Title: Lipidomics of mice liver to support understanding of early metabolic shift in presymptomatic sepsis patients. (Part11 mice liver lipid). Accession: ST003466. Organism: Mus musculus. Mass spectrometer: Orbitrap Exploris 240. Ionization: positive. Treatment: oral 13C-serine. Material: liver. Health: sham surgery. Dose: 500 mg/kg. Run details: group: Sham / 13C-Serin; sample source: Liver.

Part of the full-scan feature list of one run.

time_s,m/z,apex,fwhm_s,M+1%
33,221.170,1.0e6,3,-
33,291.163,5.6e5,3,29
33,241.215,5.3e5,3,-
33,276.158,4.0e5,3,-
33,256.850,6.2e5,3,-
33,362.759,6.2e5,3,38
33,441.333,4.6e5,3,30
33,235.185,3.4e5,3,-
33,469.364,2.4e5,3,-
33,315.204,2.2e5,3,-
33,696.437,1.3e5,3,-
33,241.203,1.3e5,3,-
34,302.196,1.2e6,3,15
34,768.537,7.7e5,3,53
34,346.222,7.6e5,3,-
34,432.280,4.8e5,3,-
34,629.401,3.3e5,3,-
34,608.385,2.9e5,3,-
34,564.359,2.5e5,3,-
34,288.922,2.0e5,3,-
34,652.411,1.5e5,3,-
34,283.175,8.3e5,3,-
34,239.149,8.1e5,3,-
34,344.228,5.9e5,2,-
34,388.254,4.7e5,3,-
34,476.306,3.3e5,3,-
34,327.201,3.2e5,2,-
34,304.896,2.6e5,4,-
36,526.361,1.3e6,2,-
39,219.174,1.3e6,3,-
40,367.269,1.5e6,3,-
40,583.377,1.0e6,4,-
40,442.337,1.4e6,3,-
40,252.079,5.7e5,3,-
40,282.905,4.3e5,3,-
41,357.215,1.1e6,3,-
41,250.178,3.6e5,3,-
42,304.175,1.1e6,3,-
42,228.196,7.2e5,3,-
42,571.283,5.8e5,3,-
42,308.028,1.4e6,3,-
42,249.106,8.3e5,6,-
43,310.025,6.6e5,3,-
44,627.386,1.0e6,5,-
44,502.281,6.6e5,4,-
44,300.145,5.0e5,182,-
44,476.268,3.5e5,5,-
44,483.249,1.5e6,3,-
44,910.493,1.1e6,3,-
44,500.301,1.1e6,3,-
44,483.981,9.8e5,5,-
44,441.208,9.5e5,4,-
44,513.300,8.5e5,3,-
44,227.452,7.5e5,3,-
44,279.123,7.4e5,3,-
44,277.107,7.0e5,3,-
45,325.027,1.4e6,3,-
45,223.064,1.3e6,5,-
45,516.296,6.8e5,4,-
45,530.311,6.6e5,5,-
45,297.133,5.0e5,5,-
46,997.604,1.0e6,2,-
46,996.600,8.8e5,3,-
46,724.965,7.4e5,4,75
47,458.289,3.8e5,2,-
48,281.111,2.2e5,3,-
48,282.905,3.5e5,82,-
48,219.712,2.2e5,7,-
48,804.490,1.5e5,18,-
49,455.785,4.1e5,3,51
49,910.563,2.8e5,3,72
50,273.185,2.8e5,5,-
50,472.306,2.8e5,3,29
50,221.154,1.7e5,3,-
50,399.217,1.6e5,3,-
51,253.180,2.4e5,3,-
51,755.468,1.4e5,3,44
52,304.300,2.4e5,8,23
52,414.373,2.1e5,3,-
52,307.032,2.0e5,3,-
52,792.568,1.8e5,5,50
52,533.285,1.6e5,4,28
52,263.128,1.5e5,3,-
52,470.290,1.1e6,3,33
52,297.083,5.2e5,3,-
52,337.075,5.2e5,3,28
52,397.201,4.3e5,3,24
52,414.228,3.7e5,3,-
52,299.062,3.3e5,3,-
52,225.043,2.7e5,4,-
52,353.049,2.2e5,3,-
52,427.265,2.1e5,4,55
52,225.061,1.9e5,3,-
52,442.259,1.6e5,3,-
52,566.325,1.5e5,3,-
53,223.064,1.5e6,4,-
53,506.267,1.1e6,3,32
53,433.178,9.4e5,3,27
53,640.393,8.8e5,4,80
53,567.364,5.5e5,3,32
53,704.515,4.1e5,5,38
53,478.236,3.4e5,3,31
53,748.542,3.1e5,5,40
53,450.204,2.4e5,3,-
53,224.062,1.9e5,3,-
53,430.259,1.5e5,4,-
53,530.348,1.4e5,4,46
54,266.150,1.1e6,3,11
54,210.087,8.7e5,3,10
54,542.324,2.9e5,3,-
54,516.332,1.4e5,3,-
54,660.489,4.7e5,5,37
54,578.374,1.9e5,9,54
55,616.463,5.9e5,5,38
55,440.337,1.6e5,3,-
55,866.556,1.4e5,6,91
56,572.437,5.7e5,5,31
56,428.389,2.8e5,3,30
56,518.324,7.0e5,4,30
56,528.411,6.3e5,6,28
56,334.178,1.7e5,3,-
57,597.375,2.1e5,4,89
57,578.040,1.9e5,7,28
58,484.384,5.6e5,7,30
58,806.583,2.2e5,4,51
58,227.449,1.5e5,5,-
59,440.358,5.4e5,5,26
59,762.557,3.8e5,4,49
59,503.114,3.2e5,4,33
59,280.263,1.3e5,4,-
60,590.322,6.8e5,4,38
60,718.531,5.1e5,4,41
60,442.295,4.7e5,3,30
60,396.332,4.1e5,9,30
60,652.292,3.8e5,4,39
60,369.206,2.4e5,3,21
60,379.306,1.7e5,5,-
60,850.543,6.7e5,5,44
60,425.775,3.4e5,5,60
60,468.308,1.7e5,4,-
61,674.505,6.2e5,5,37
61,335.279,3.4e5,9,21
61,285.161,1.6e5,3,-
61,430.404,9.2e5,3,32
61,630.479,7.2e5,4,37
61,548.275,5.1e5,3,38
61,564.240,3.7e5,3,35
61,385.274,3.0e5,4,-
61,472.342,2.8e5,3,27
61,632.227,2.0e5,3,-
61,633.351,2.0e5,3,-
61,352.306,1.8e5,9,-
61,283.175,1.4e5,37,-
61,694.197,1.3e5,4,-
62,418.353,4.8e5,3,-
62,355.284,3.9e5,4,-
62,566.322,3.5e5,4,47
62,521.657,2.8e5,5,102
62,395.277,2.5e5,4,-
62,628.293,1.8e5,3,-
63,586.453,7.2e5,5,40
63,275.200,6.8e5,4,19
63,781.982,4.0e5,5,110
63,494.324,8.9e5,5,29
63,542.426,7.9e5,4,30
63,446.400,4.3e5,3,45
63,420.154,2.0e5,5,-
63,672.279,1.4e5,4,-
64,298.082,1.5e6,3,-
64,202.078,1.2e6,5,11
64,570.355,1.1e6,3,33
64,299.078,1.1e6,3,14
64,281.051,7.9e5,3,16
64,542.322,7.4e5,3,30
64,225.043,6.0e5,3,-
64,300.061,6.0e5,3,-
64,225.061,5.8e5,3,-
64,224.062,5.5e5,3,-
64,355.070,4.7e5,3,-
64,604.292,3.6e5,3,38
64,448.186,3.2e5,3,27
64,301.058,3.2e5,3,-
64,203.086,2.3e5,6,-
64,248.059,1.9e5,3,-
64,227.022,1.9e5,3,-
64,572.335,1.7e5,3,-
64,554.288,1.5e5,3,-
64,558.296,1.5e5,3,-
64,369.200,1.3e5,2,-
64,207.033,1.3e5,3,-
64,820.599,1.3e5,3,-
65,448.342,7.3e5,3,30
65,498.400,6.4e5,4,31
65,524.275,2.6e5,3,24
65,361.274,1.7e5,3,-
65,776.573,1.6e5,4,-
65,540.239,1.6e5,3,41
65,564.295,3.6e5,3,37
65,620.358,3.3e5,3,39
65,233.190,2.1e5,3,-
66,454.374,6.4e5,5,32
67,424.342,8.3e5,3,28
67,732.547,1.9e5,6,44
67,410.348,4.6e5,5,25
67,291.253,2.6e5,3,-
67,528.309,2.2e5,3,38
67,393.321,1.3e5,5,-
68,688.521,2.2e5,5,46
68,530.288,1.3e5,4,38
69,482.324,3.3e5,3,22
69,349.295,3.2e5,5,25
69,644.495,2.3e5,7,33
69,366.322,1.9e5,5,23
70,546.356,9.9e5,3,31
70,600.468,2.6e5,6,39
71,305.269,1.6e5,5,-
71,366.337,2.4e5,3,25
73,512.416,3.0e5,7,-
73,356.389,2.0e5,3,29
73,301.216,1.8e5,5,-
73,282.279,1.4e6,3,24
73,300.290,9.4e5,3,22
73,302.224,2.0e5,3,28
74,458.348,1.8e5,3,26
76,414.321,2.9e5,4,24
76,732.547,1.5e5,4,47
77,284.331,3.6e5,4,18
77,330.337,1.7e5,3,21
77,548.387,1.5e5,4,32
77,688.521,1.9e5,4,35
77,658.510,1.4e5,17,-
78,370.295,5.0e5,4,25
78,572.371,2.2e5,4,-
78,227.128,1.7e5,5,-
78,398.327,1.4e5,4,-
79,400.342,3.8e5,4,24
79,644.494,2.9e5,5,30
79,298.347,2.2e5,3,-
79,293.248,1.5e5,5,-
79,309.242,2.9e5,6,-
79,614.484,2.0e5,16,-
79,363.310,1.5e5,6,27
80,634.291,1.1e6,3,35
80,442.368,5.4e5,3,36
80,302.305,4.0e5,3,-
80,606.295,3.7e5,3,-
80,600.468,3.6e5,5,38
80,534.296,2.7e5,3,37
80,580.360,2.2e5,5,40
80,650.265,2.2e5,3,-
80,632.254,1.7e5,3,-
80,303.309,1.6e5,3,-
80,648.278,1.4e5,4,-
80,602.274,1.3e5,5,-
81,580.292,7.3e5,4,34
81,570.458,2.6e5,16,48
81,586.310,1.8e5,2,-
81,594.376,1.8e5,8,-
81,371.241,1.7e5,9,-
81,674.439,1.7e5,5,-
81,650.439,1.7e5,3,-
81,570.263,1.3e5,3,-
81,478.328,1.7e5,4,-
82,556.442,4.0e5,4,35
83,251.047,1.6e5,5,-
83,449.079,1.3e5,3,-
83,426.358,1.1e6,4,27
83,402.358,6.0e5,4,-
83,270.315,3.4e5,4,-
83,551.381,1.9e5,4,-
84,512.416,4.1e5,4,39
84,476.275,3.8e5,5,-
84,436.282,3.1e5,3,-
84,219.174,2.6e5,3,-
84,560.227,2.0e5,3,-
84,258.098,1.6e5,71,-
85,224.063,1.2e6,3,13
85,225.061,1.1e6,3,-
85,300.061,1.0e6,3,-
85,467.125,8.9e5,3,22
85,494.173,8.4e5,3,41
85,301.058,7.5e5,3,14
85,429.089,5.4e5,3,33
85,528.392,5.3e5,4,-
85,248.059,4.5e5,3,-
85,342.337,3.8e5,3,-
85,207.033,3.5e5,3,-
85,227.022,3.2e5,4,-
85,552.196,2.8e5,3,39
85,241.074,2.2e5,3,-
85,538.245,2.0e5,4,-
85,375.095,2.0e5,3,-
85,322.077,1.7e5,3,-
85,548.371,1.5e5,3,-
85,462.147,1.5e5,3,-
85,613.351,1.5e5,4,-
85,354.285,1.3e5,53,-
85,548.301,1.1e6,4,34
85,256.300,8.8e5,3,-
85,576.332,7.0e5,3,57
85,560.386,4.9e5,4,43
85,203.086,3.8e5,5,-
85,482.405,2.8e5,21,-
85,350.892,2.7e5,47,-
85,590.348,2.2e5,5,-
85,620.392,1.9e5,7,-
85,514.395,1.7e5,5,-
85,496.420,1.4e5,34,-
85,892.542,1.4e5,11,-
85,226.042,1.4e5,4,-
85,226.159,1.3e5,37,-
85,394.353,1.3e5,19,-
86,468.389,4.5e5,5,44
86,526.431,2.9e5,13,32
87,438.379,2.5e5,22,-
87,439.303,2.2e5,3,-
87,462.379,2.2e5,3,-
87,399.310,2.1e5,3,-
87,636.423,2.0e5,5,-
87,357.300,1.8e5,3,-
87,583.324,1.7e5,3,-
87,220.934,1.3e5,6,-
88,487.352,4.1e5,3,29
88,424.363,2.9e5,6,-
89,502.291,1.9e5,5,32
89,526.314,1.4e5,3,30
90,368.352,6.5e5,3,27
90,363.311,2.0e5,3,17
90,387.205,1.7e5,3,-
90,380.337,1.4e5,4,-
91,324.290,2.5e5,4,21
91,523.098,1.7e5,3,49
91,548.371,1.7e5,5,32
91,540.124,1.5e5,3,42
93,412.379,3.5e5,3,30
93,319.284,1.8e5,3,-
93,710.395,5.0e5,3,44
94,654.332,9.9e5,4,37
94,682.364,5.0e5,3,38
94,637.306,2.9e5,3,39
95,482.361,1.4e5,5,30
95,510.356,8.9e5,4,32
96,438.298,1.4e5,3,27
98,259.206,6.5e5,4,20
99,532.421,1.6e5,4,33
99,441.321,1.5e5,5,26
99,381.300,1.3e5,3,-
100,219.174,3.1e5,8,-
100,504.390,2.3e5,4,27
100,468.309,2.3e5,4,26
101,352.285,1.9e5,3,20
103,650.440,3.8e5,6,40
104,462.313,2.3e5,4,29
108,464.410,2.0e5,4,33
108,382.368,1.1e6,3,27
109,358.368,1.8e5,4,20
110,300.290,3.1e5,4,23
111,428.374,2.9e5,5,28
112,523.098,1.4e5,3,53
114,608.323,3.9e5,4,31
114,628.499,1.3e5,5,37
114,546.353,6.6e5,5,34
114,427.303,4.4e5,3,21
114,450.378,2.7e5,3,-
114,662.322,2.4e5,4,39
114,387.310,2.1e5,3,26
115,454.389,1.8e5,5,32
116,584.473,2.0e5,5,30
117,326.305,2.1e5,3,-
118,430.389,5.0e5,4,-
119,224.128,1.1e6,160,-
119,550.387,6.6e5,5,33
119,224.063,5.8e5,5,-
119,248.059,4.9e5,4,-
119,626.215,3.0e5,5,-
120,445.120,1.4e6,3,39
120,568.191,1.1e6,3,-
120,297.082,9.6e5,4,-
120,299.062,9.4e5,4,-
120,315.093,9.1e5,3,24
120,569.192,7.5e5,3,-
120,566.277,4.6e5,4,-
120,581.189,4.6e5,3,-
120,225.061,3.9e5,3,-
120,540.447,3.8e5,4,-
120,716.437,2.5e5,6,-
120,268.978,2.3e5,5,-
120,274.274,1.7e5,86,-
120,375.095,9.5e5,3,26
120,225.043,9.2e5,4,-
120,504.306,8.2e5,5,42
120,281.053,5.4e5,4,-
120,570.190,4.6e5,4,38
120,464.313,4.3e5,4,-
120,227.022,3.1e5,5,-
120,227.448,3.0e5,4,-
120,503.108,2.9e5,4,-
120,452.394,2.1e5,14,-
120,426.343,1.9e5,7,-
120,350.254,1.8e5,8,-
